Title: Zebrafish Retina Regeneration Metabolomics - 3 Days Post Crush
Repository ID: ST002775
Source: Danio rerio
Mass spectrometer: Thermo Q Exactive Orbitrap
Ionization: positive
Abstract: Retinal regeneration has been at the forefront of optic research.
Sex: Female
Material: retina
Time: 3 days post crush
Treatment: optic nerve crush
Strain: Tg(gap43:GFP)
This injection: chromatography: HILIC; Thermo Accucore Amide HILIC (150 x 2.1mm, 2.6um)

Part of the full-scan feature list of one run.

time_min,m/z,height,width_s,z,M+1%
3.38,260.075,2.5e5,12,-,-
3.38,340.087,2.2e5,6,-,-
3.38,249.123,1.8e5,4,-,-
3.40,108.081,3.0e6,52,-,-
3.40,250.104,2.0e6,4,-,-
3.40,631.122,1.9e6,13,1,21
3.40,118.123,1.6e6,8,-,-
3.40,175.023,1.6e6,12,-,-
3.40,117.111,9.0e5,9,-,-
3.40,479.089,8.6e5,12,1,14
3.40,219.113,7.2e5,5,-,-
3.40,327.056,6.4e5,13,-,-
3.40,86.071,4.2e5,5,-,-
3.40,154.038,4.0e5,13,-,-
3.40,81.045,3.6e5,5,-,-
3.40,274.201,2.9e5,12,-,-
3.40,111.092,2.6e5,16,-,-
3.40,268.130,1.6e5,16,-,-
3.41,201.123,8.8e5,10,1,10
3.41,402.212,6.7e5,8,1,27
3.41,197.004,6.4e5,10,-,-
3.41,260.116,4.2e5,8,-,-
3.41,280.128,3.2e5,4,-,-
3.41,307.206,2.5e5,5,-,-
3.41,210.036,2.2e5,10,-,-
3.41,699.405,1.6e5,5,-,-
3.43,181.133,7.8e5,12,-,-
3.43,301.113,5.8e5,5,-,-
3.43,339.141,4.4e5,7,-,-
3.43,834.600,3.5e5,5,1,66
3.43,372.177,3.5e5,6,-,-
3.43,227.139,2.5e5,9,-,-
3.43,134.096,2.1e5,12,-,-
3.43,272.086,2.0e5,4,-,-
3.43,135.080,1.9e5,5,-,-
3.43,789.487,1.6e5,13,-,-
3.43,409.157,1.6e5,10,-,-
3.45,806.569,9.7e5,4,1,57
3.45,311.153,3.3e5,9,-,-
3.45,350.206,3.0e5,9,2,40
3.45,166.123,2.9e5,16,-,-
3.45,288.081,2.4e5,9,-,-
3.45,828.550,1.9e5,5,-,-
3.45,155.107,1.9e5,46,-,-
3.45,87.720,1.8e5,21,-,-
3.45,81.070,1.7e5,70,-,-
3.45,234.128,1.6e5,12,-,-
3.45,123.117,1.5e5,18,-,-
3.45,117.102,1.5e5,9,-,-
3.47,99.043,2.9e5,9,-,-
3.47,227.118,2.7e5,5,-,-
3.47,153.091,2.0e5,92,-,-
3.47,188.164,1.5e5,21,-,-
3.48,172.119,3.3e6,10,1,8
3.48,228.122,2.8e6,8,1,7
3.48,138.103,1.6e6,7,1,9
3.48,144.138,1.2e6,8,-,-
3.48,212.103,8.1e5,10,-,-
3.48,152.022,5.4e5,7,-,-
3.48,221.153,3.5e5,67,-,-
3.48,192.159,2.9e5,8,-,-
3.48,789.497,2.8e5,5,-,-
3.48,99.081,2.7e5,52,-,-
3.48,111.092,2.4e5,15,-,-
3.48,114.753,2.3e5,9,-,-
3.48,236.164,2.3e5,8,-,-
3.48,157.122,1.5e5,37,-,-
3.50,249.107,3.6e6,6,1,8
3.50,86.072,2.1e6,8,-,-
3.50,83.061,3.4e5,47,-,-
3.50,111.117,3.1e5,87,-,-
3.50,111.044,2.0e5,18,-,-
3.50,87.722,2.0e5,6,-,-
3.50,87.722,1.8e5,21,-,-
3.50,71.048,1.6e5,5,-,-
3.52,289.047,1.1e6,10,1,11
3.52,104.071,8.9e5,5,-,-
3.52,98.072,7.2e5,9,-,-
3.52,526.292,4.6e5,6,-,-
3.52,297.082,3.8e5,83,-,-
3.52,87.720,2.5e5,5,-,-
3.52,548.274,2.1e5,6,-,-
3.52,247.227,1.6e5,76,-,-
3.52,87.724,1.5e5,6,-,-
3.53,233.124,1.9e6,13,-,-
3.53,499.305,3.1e5,8,-,-
3.53,300.217,3.0e5,5,-,-
3.53,312.217,2.8e5,4,-,-
3.53,113.059,1.6e5,16,-,-
3.55,287.150,2.3e6,4,-,-
3.55,281.161,1.1e6,6,-,-
3.55,151.078,5.7e5,5,-,-
3.55,128.082,4.4e5,6,-,-
3.55,760.584,3.8e5,5,-,-
3.55,332.871,3.7e5,6,3,53
3.57,304.140,1.2e6,5,-,-
3.57,265.121,7.8e5,6,-,-
3.57,136.052,4.6e5,5,-,-
3.57,151.096,3.9e5,42,-,-
3.57,153.080,3.7e5,6,-,-
3.57,91.055,3.6e5,7,-,-
3.57,281.085,2.3e5,13,-,-
3.57,113.060,1.7e5,44,-,-
3.59,164.093,1.2e6,7,1,8
3.59,259.103,9.7e5,7,1,12
3.59,236.078,7.6e5,7,-,-
3.59,318.081,6.7e5,7,-,-
3.59,343.295,6.5e5,4,-,-
3.59,498.803,3.8e5,7,-,-
3.59,734.568,3.2e5,4,1,39
3.59,110.071,3.0e5,5,-,-
3.59,151.080,3.0e5,4,-,-
3.59,123.081,2.6e5,9,-,-
3.59,127.062,2.5e5,7,-,-
3.59,169.099,2.1e5,4,-,-
3.59,113.060,1.6e5,15,-,-
3.59,180.088,1.5e5,4,-,-
3.60,204.087,9.7e5,9,-,-
3.60,258.095,8.5e5,10,-,-
3.60,118.086,7.3e5,6,-,-
3.60,210.062,7.1e5,8,-,-
3.60,194.067,5.4e5,9,-,-
3.60,101.060,5.1e5,13,-,-
3.60,295.113,3.6e5,5,-,-
3.60,134.071,3.2e5,7,-,-
3.60,148.087,2.7e5,7,-,-
3.60,249.123,2.4e5,5,-,-
3.60,189.073,1.6e5,20,-,-
3.60,460.198,1.6e5,5,-,-
3.60,138.055,1.6e5,10,-,-
3.60,184.083,1.6e5,8,-,-
3.62,219.113,1.4e6,5,-,-
3.62,121.065,9.3e5,5,1,10
3.62,298.114,6.2e5,9,1,11
3.62,128.107,4.8e5,39,-,-
3.62,234.060,4.1e5,8,-,-
3.62,99.092,4.0e5,6,-,-
3.62,197.114,3.9e5,8,-,-
3.62,236.113,3.4e5,13,-,-
3.62,138.091,3.4e5,5,-,-
3.62,81.018,3.0e5,41,-,-
3.62,232.044,2.9e5,8,-,-
3.62,186.076,2.6e5,12,-,-
3.62,137.132,2.4e5,36,-,-
3.62,182.118,2.0e5,19,-,-
3.64,125.107,3.2e6,9,1,7
3.64,360.171,2.8e6,35,1,21
3.64,212.078,1.1e6,8,1,9
3.64,154.072,9.2e5,8,-,-
3.64,202.033,3.7e5,14,-,-
3.64,253.118,3.3e5,5,-,-
3.64,205.097,2.8e5,5,-,-
3.64,170.092,2.6e5,5,-,-
3.64,175.087,2.6e5,9,-,-
3.64,191.093,2.5e5,12,-,-
3.64,180.589,2.0e5,25,-,-
3.64,344.058,1.7e5,20,-,-
3.66,217.068,2.4e6,17,-,-
3.66,180.051,1.8e6,14,1,7
3.66,134.081,1.3e6,6,-,-
3.66,233.149,1.2e6,7,1,12
3.66,115.050,1.0e6,6,-,-
3.66,182.067,7.0e5,8,-,-
3.66,315.085,6.9e5,12,-,-
3.66,286.201,5.9e5,5,-,-
3.66,321.042,4.9e5,12,-,-
3.66,207.113,4.2e5,7,-,-
3.66,202.180,3.7e5,9,-,-
3.66,221.092,3.4e5,6,-,-
3.66,346.222,3.1e5,9,-,-
3.66,358.270,2.7e5,8,-,-
3.66,283.126,1.6e5,9,-,-
3.66,212.059,1.6e5,13,-,-
3.67,198.098,9.7e5,35,1,9
3.67,310.130,6.6e5,12,-,-
3.67,187.108,6.0e5,8,-,-
3.67,138.037,3.5e5,7,-,-
3.67,152.057,2.8e5,15,-,-
3.67,196.144,1.7e5,13,-,-
3.67,182.129,1.6e5,7,-,-
3.69,268.104,2.0e6,18,-,-
3.69,287.150,2.0e6,4,1,15
3.69,159.028,2.0e6,16,1,5
3.69,211.119,1.1e6,7,1,10
3.69,180.102,8.9e5,10,-,-
3.69,136.062,6.2e5,22,-,-
3.69,252.116,5.6e5,5,-,-
3.69,276.126,4.3e5,17,-,-
3.69,309.134,2.2e5,10,-,-
3.69,220.118,1.8e5,15,-,-
3.69,178.097,1.7e5,8,-,-
3.69,142.047,1.5e5,28,-,-
3.69,88.087,1.5e5,14,-,-
3.71,127.073,2.0e6,8,-,-
3.71,313.154,8.7e5,6,1,17
3.71,526.293,7.1e5,4,1,32
3.71,128.046,6.9e5,12,-,-
3.71,880.512,5.7e5,4,1,63
3.71,152.082,4.4e5,16,-,-
3.71,219.134,3.7e5,8,-,-
3.71,274.176,3.1e5,8,-,-
3.71,198.112,2.6e5,13,-,-
3.71,156.113,2.6e5,34,-,-
3.71,902.494,1.9e5,4,-,-
3.73,86.097,2.6e6,8,1,6
3.73,140.082,1.1e6,6,-,-
3.73,296.119,1.0e6,12,1,12
3.73,137.095,9.8e5,12,1,9
3.73,352.165,4.2e5,5,-,-
3.73,208.181,3.2e5,15,-,-
3.73,202.144,3.0e5,9,-,-
3.73,210.098,3.0e5,15,-,-
3.73,163.086,2.7e5,9,-,-
3.73,148.060,2.6e5,18,-,-
3.73,73.780,2.3e5,12,-,-
3.73,316.086,2.1e5,13,-,-
3.73,95.061,2.1e5,12,-,-
3.73,218.071,1.9e5,17,-,-
3.73,337.141,1.9e5,13,-,-
3.73,322.077,1.6e5,27,-,-
3.74,189.102,5.8e5,5,-,-
3.74,242.113,5.2e5,9,-,-
3.74,247.042,5.1e5,20,-,-
3.74,120.081,4.7e5,9,-,-
3.74,162.058,3.4e5,24,-,-
3.74,216.171,3.2e5,8,-,-
3.74,301.152,3.0e5,10,-,-
3.74,155.118,2.6e5,8,-,-
3.74,194.118,2.0e5,9,-,-
3.74,132.077,1.8e5,32,-,-
3.76,246.206,3.5e6,7,1,14
3.76,126.066,3.2e6,9,1,5
3.76,208.164,2.0e6,9,1,5
3.76,258.170,1.4e6,10,1,17
3.76,278.185,8.4e5,7,2,24
3.76,113.071,7.3e5,7,-,-
3.76,228.149,5.0e5,12,-,-
3.76,453.180,4.3e5,7,-,-
3.76,150.077,3.4e5,6,-,-
3.76,150.122,3.4e5,8,-,-
3.76,325.187,3.0e5,9,-,-
3.76,251.106,2.6e5,7,-,-
3.76,372.220,2.4e5,8,2,35
3.76,335.038,1.5e5,9,-,-
3.78,161.136,1.3e6,7,-,-
3.78,119.126,6.6e5,7,-,-
3.78,330.094,5.3e5,7,-,-
3.78,475.162,3.0e5,8,-,-
3.78,220.108,2.8e5,9,-,-
3.78,198.106,2.3e5,8,-,-
3.78,322.212,1.7e5,15,-,-
3.78,257.078,1.5e5,5,-,-
3.80,177.102,3.4e6,6,1,11
3.80,175.108,2.4e6,6,1,8
3.80,188.139,2.0e6,8,1,8
3.80,311.117,6.8e5,10,1,16
3.80,104.071,6.6e5,8,-,-
3.80,382.258,2.7e5,4,-,-
3.80,162.998,2.4e5,20,-,-
3.80,153.102,2.3e5,10,-,-
3.80,222.062,2.0e5,10,-,-
3.80,274.035,1.9e5,7,-,-
3.80,172.169,1.5e5,10,-,-
3.81,399.127,3.1e6,7,1,18
3.81,190.144,1.4e6,40,1,10
3.81,201.123,1.4e6,7,1,11
3.81,206.175,9.5e5,8,1,10
3.81,90.055,6.7e5,6,-,-
3.81,149.117,5.1e5,34,-,-
3.81,272.185,3.0e5,8,-,-
3.81,166.097,2.6e5,7,-,-
3.81,415.101,2.5e5,7,-,-
3.81,296.142,2.5e5,12,-,-
3.81,272.160,1.7e5,6,-,-
3.81,185.128,1.6e5,7,-,-
3.81,106.087,1.5e5,9,-,-
3.81,152.071,1.5e5,9,-,-
3.83,155.129,1.5e6,7,1,8
3.83,149.082,1.4e6,6,-,-
3.83,140.959,5.5e5,12,-,-
3.83,180.113,3.4e5,6,-,-
3.83,87.045,3.2e5,8,-,-
3.83,195.124,2.9e5,5,-,-
3.83,344.254,2.1e5,13,-,-
3.85,263.096,9.8e5,7,1,13
3.85,285.083,5.9e5,12,-,-
3.85,196.083,4.9e5,10,-,-
3.85,307.065,3.6e5,10,-,-
3.87,590.321,1.7e6,7,1,30
3.87,185.082,3.2e5,8,-,-
3.87,115.087,2.6e5,9,-,-
3.87,171.113,2.4e5,8,-,-
3.87,708.291,1.5e5,5,-,-
3.88,191.048,2.0e6,14,1,8
3.88,74.072,1.7e6,6,-,-
3.88,176.128,2.5e5,6,-,-
3.90,135.114,7.1e5,7,-,-
3.90,219.134,6.8e5,5,-,-
3.90,70.066,4.4e5,7,-,-
3.90,564.306,3.8e5,6,-,-
3.90,100.051,3.7e5,7,-,-
3.90,133.068,3.4e5,7,-,-
3.90,544.339,3.3e5,6,1,32
3.90,251.150,3.1e5,6,-,-
3.90,250.080,2.7e5,7,-,-
3.90,237.073,2.4e5,9,-,-
3.90,135.003,2.3e5,28,-,-
3.90,703.574,2.2e5,6,-,-
3.90,150.095,1.8e5,5,-,-
3.90,117.104,1.8e5,6,-,-
3.90,227.175,1.6e5,4,-,-
3.90,220.046,1.5e5,7,-,-
3.92,194.165,2.9e6,8,1,12
3.92,205.118,8.5e5,5,-,-
3.92,134.033,4.7e5,6,-,-
3.92,455.188,3.9e5,7,-,-
3.92,513.809,1.9e5,4,-,-
3.92,206.067,1.8e5,171,-,-
3.92,409.040,1.5e5,7,-,-
3.94,228.098,2.5e6,7,1,12
3.94,134.071,1.8e6,5,1,8
3.94,339.141,1.6e6,6,1,14
3.94,599.390,1.1e6,6,1,32
3.94,223.094,1.0e6,6,-,-
3.94,102.092,8.1e5,18,-,-
3.94,142.086,6.8e5,18,-,-
3.94,209.128,6.7e5,7,-,-
3.94,520.339,4.1e5,7,-,-
3.94,113.048,3.6e5,8,-,-
3.94,154.109,3.4e5,6,-,-
3.94,286.151,2.7e5,8,-,-
3.94,295.165,2.7e5,7,-,-
3.94,540.330,2.3e5,12,-,-
3.94,85.065,2.2e5,6,-,-
3.95,141.102,3.6e6,6,1,7
3.95,522.355,2.2e6,7,1,29
3.95,134.118,1.3e6,7,1,10
3.95,221.140,8.9e5,6,-,-
3.95,137.043,7.3e5,6,-,-
3.95,129.066,5.1e5,26,-,-
3.95,168.113,4.4e5,5,-,-
3.95,138.091,3.6e5,13,-,-
3.95,314.091,2.9e5,8,-,-
3.95,231.134,2.8e5,6,-,-
3.95,562.343,2.7e5,9,2,50
3.95,195.123,2.6e5,22,-,-
3.95,149.070,2.5e5,6,-,-
3.95,332.160,2.4e5,5,-,-
3.95,214.155,2.4e5,6,-,-
3.95,402.113,1.9e5,5,-,-
3.95,400.146,1.8e5,10,-,-
3.95,546.355,1.8e5,8,-,-
3.95,313.052,1.6e5,5,-,-
3.95,274.176,1.5e5,7,-,-
3.97,174.149,2.8e6,7,1,10
3.97,496.178,1.8e6,7,1,18
3.97,178.119,7.6e5,32,-,-
3.97,407.192,7.0e5,7,1,20
3.97,134.081,3.1e5,7,-,-
3.97,285.134,2.7e5,6,-,-
3.97,292.067,2.3e5,15,-,-
3.97,278.107,1.9e5,20,-,-
3.97,126.078,1.8e5,4,-,-
3.97,581.132,1.7e5,4,-,-
3.99,287.150,2.0e6,5,-,-
3.99,382.147,8.1e5,10,-,-
3.99,182.129,2.6e5,6,-,-
3.99,584.356,2.6e5,12,2,79
3.99,427.108,2.1e5,6,-,-
3.99,304.248,1.6e5,144,-,-
3.99,72.081,1.6e5,15,-,-
4.01,149.023,1.5e6,415,-,-
4.01,494.324,7.1e5,7,1,29
4.01,518.324,5.7e5,8,1,36
4.01,205.086,3.9e5,177,-,-
4.01,103.062,3.3e5,5,-,-
4.01,187.108,3.0e5,7,-,-
4.01,628.382,2.6e5,14,2,78
4.01,398.141,1.8e5,6,-,-
4.01,157.097,1.5e5,9,-,-
4.02,137.043,1.8e6,6,-,-
4.02,524.371,1.8e6,6,1,29
4.02,184.073,1.0e6,22,-,-
4.02,586.261,6.8e5,5,1,29
4.02,163.123,5.1e5,26,-,-
4.02,371.142,4.7e5,5,-,-
4.02,567.136,4.6e5,9,1,27
4.02,137.050,3.8e5,6,-,-
4.02,207.113,3.0e5,6,-,-
4.02,263.100,2.5e5,8,-,-
4.02,401.130,2.4e5,9,-,-
4.02,429.174,2.0e5,9,-,-
4.02,379.147,2.0e5,7,-,-
4.02,130.061,1.9e5,5,-,-
4.02,195.113,1.8e5,7,-,-
4.02,314.122,1.7e5,9,-,-
4.02,139.087,1.7e5,12,-,-
4.02,566.140,1.5e5,7,-,-
4.04,318.181,2.2e6,5,1,19
4.04,161.092,1.8e6,5,-,-
